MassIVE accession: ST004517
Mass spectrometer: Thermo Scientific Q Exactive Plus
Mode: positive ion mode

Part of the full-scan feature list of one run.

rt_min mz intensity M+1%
9.06 599.3798 2.2e7 59
9.06 590.8666 8.4e6 61
9.06 536.2700 8.1e6 28
9.06 405.5981 5.6e6 59
9.06 582.3534 4.8e6 56
9.08 584.3564 8.1e6 54
9.09 459.2858 1.4e7 46
9.09 450.7726 5.8e6 44
9.16 621.3928 1.5e7 58
9.16 420.2733 8.2e6 59
9.16 612.8797 6.8e6 58
9.16 408.9224 4.7e6 59
9.17 606.3694 6.4e6 58
9.21 481.2986 1.3e7 46
9.21 114.0913 1.1e7 -
9.21 472.7854 6.4e6 42
9.24 580.2962 8.4e6 28
9.25 434.9486 1.7e7 68
9.25 643.4057 1.1e7 60
9.25 423.5976 6.0e6 59
9.25 429.2732 5.6e6 65
9.25 634.8924 4.7e6 61
9.27 628.3823 5.4e6 58
9.32 503.3113 1.2e7 48
9.33 449.6239 1.6e7 66
9.33 438.2730 7.9e6 62
9.33 665.4186 7.6e6 65
9.33 443.9485 7.1e6 64
9.33 494.7982 5.4e6 47
9.33 432.5976 5.0e6 62
9.36 439.6085 5.1e6 60
9.39 624.3225 6.7e6 30
9.41 447.2732 5.4e6 63
9.43 464.2996 1.9e7 68
9.43 458.6240 7.9e6 64
9.43 452.9486 7.6e6 67
9.43 687.4320 5.8e6 66
9.44 525.3246 1.3e7 49
9.44 454.2839 5.7e6 67
9.44 516.8114 5.5e6 51
9.49 591.3172 1.4e8 38
9.51 478.9746 2.1e7 72
9.51 467.6237 1.0e7 67
9.51 473.2991 1.0e7 66
9.51 461.9483 7.0e6 67
9.51 709.4447 4.5e6 71
9.52 468.9592 6.7e6 69
9.53 668.3484 6.8e6 33
9.55 547.3375 1.0e7 53
9.55 538.8243 4.9e6 54
9.57 493.6499 1.6e7 73
9.57 482.2990 7.1e6 77
9.57 487.9744 6.9e6 74
9.57 476.6236 5.3e6 69
9.61 483.6344 6.2e6 71
9.64 569.3507 9.4e6 56
9.65 508.3254 1.7e7 76
9.65 496.9745 8.7e6 71
9.65 502.6499 8.1e6 75
9.65 491.2991 6.2e6 77
9.67 712.3746 4.9e6 36
9.68 498.3099 5.9e6 80
9.72 523.0006 1.4e7 78
9.72 511.6498 6.9e6 75
9.72 517.3252 6.7e6 76
9.72 505.9743 4.8e6 83
9.73 591.3636 8.7e6 56
9.75 512.9852 5.5e6 78
9.79 532.0003 6.1e6 78
9.80 537.6757 1.5e7 78
9.80 526.3250 6.4e6 74
9.80 756.4003 4.6e6 39
9.83 613.3765 7.8e6 56
9.83 527.6603 6.0e6 76
9.85 552.3509 1.4e7 83
9.85 541.0001 6.3e6 73
9.85 546.6755 5.8e6 80
9.89 542.3355 5.3e6 77
9.91 635.3894 6.9e6 59
9.92 567.0266 1.4e7 80
9.92 555.6758 6.2e6 86
9.92 561.3512 6.2e6 85
9.95 557.0113 5.1e6 81
9.99 581.7021 1.3e7 88
9.99 576.0267 5.8e6 81
9.99 570.3512 5.1e6 86
9.99 657.4025 4.5e6 65
10.00 407.2789 1.2e7 27
10.01 571.6866 5.1e6 82
10.04 596.3775 1.1e7 91
10.04 590.7021 4.5e6 82
10.07 458.9554 5.8e6 73
10.11 611.0529 9.6e6 87
10.12 453.2567 7.3e6 47
10.13 373.2736 3.2e7 26
10.13 355.2630 8.8e6 24
10.13 391.2840 8.0e6 25
10.13 473.6308 6.3e6 65
10.16 625.7284 6.9e6 90
10.16 473.8049 5.4e6 8
